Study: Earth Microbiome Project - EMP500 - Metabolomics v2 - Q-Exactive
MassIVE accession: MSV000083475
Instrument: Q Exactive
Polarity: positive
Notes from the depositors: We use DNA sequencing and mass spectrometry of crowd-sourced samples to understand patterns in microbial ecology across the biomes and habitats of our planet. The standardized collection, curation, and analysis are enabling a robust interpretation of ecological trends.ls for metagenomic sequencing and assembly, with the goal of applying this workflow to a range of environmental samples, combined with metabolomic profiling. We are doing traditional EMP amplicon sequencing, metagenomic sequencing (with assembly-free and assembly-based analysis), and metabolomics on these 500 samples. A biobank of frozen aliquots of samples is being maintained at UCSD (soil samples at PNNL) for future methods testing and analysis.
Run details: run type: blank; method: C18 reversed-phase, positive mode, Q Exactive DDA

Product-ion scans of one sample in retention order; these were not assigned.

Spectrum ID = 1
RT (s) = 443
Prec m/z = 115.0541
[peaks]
115.054 100, 73.938 12, 72.937 11, 71.029 9, 90.948 7, 72.081 4
//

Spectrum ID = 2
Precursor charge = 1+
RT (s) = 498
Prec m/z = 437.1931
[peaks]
437.194 100, 301.211 17, 90.977 16, 95.951 5
//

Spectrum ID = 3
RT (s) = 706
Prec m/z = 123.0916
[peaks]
123.092 100, 82.065 2
//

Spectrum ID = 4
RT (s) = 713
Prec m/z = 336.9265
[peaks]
64.978 100, 200.952 14
//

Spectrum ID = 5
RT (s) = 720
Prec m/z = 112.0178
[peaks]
70.942 100, 89.002 62, 88.952 59, 98.007 34, 106.963 16, 88.004 5
//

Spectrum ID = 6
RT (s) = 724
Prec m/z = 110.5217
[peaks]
87.004 100, 88.004 14, 77.999 14, 96.009 7, 97.009 6, 90.948 4,
72.937 4
//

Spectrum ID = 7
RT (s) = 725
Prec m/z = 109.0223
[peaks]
67.935 100, 86.006 53, 77.001 6, 95.012 6, 85.945 5, 103.956 4,
72.937 4, 68.943 3, 90.948 3
//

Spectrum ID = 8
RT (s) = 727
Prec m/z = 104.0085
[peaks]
97.008 100, 62.929 33, 78.997 14, 99.003 6, 60.987 4
//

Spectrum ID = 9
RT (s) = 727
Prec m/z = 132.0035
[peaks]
72.937 100, 90.948 72, 113.964 63, 122.019 55, 88.004 31, 99.003 29,
62.929 27, 108.958 23, 121.966 23, 97.009 20, 90.903 14, 89.002 12,
98.007 9, 115.964 7, 73.029 5
//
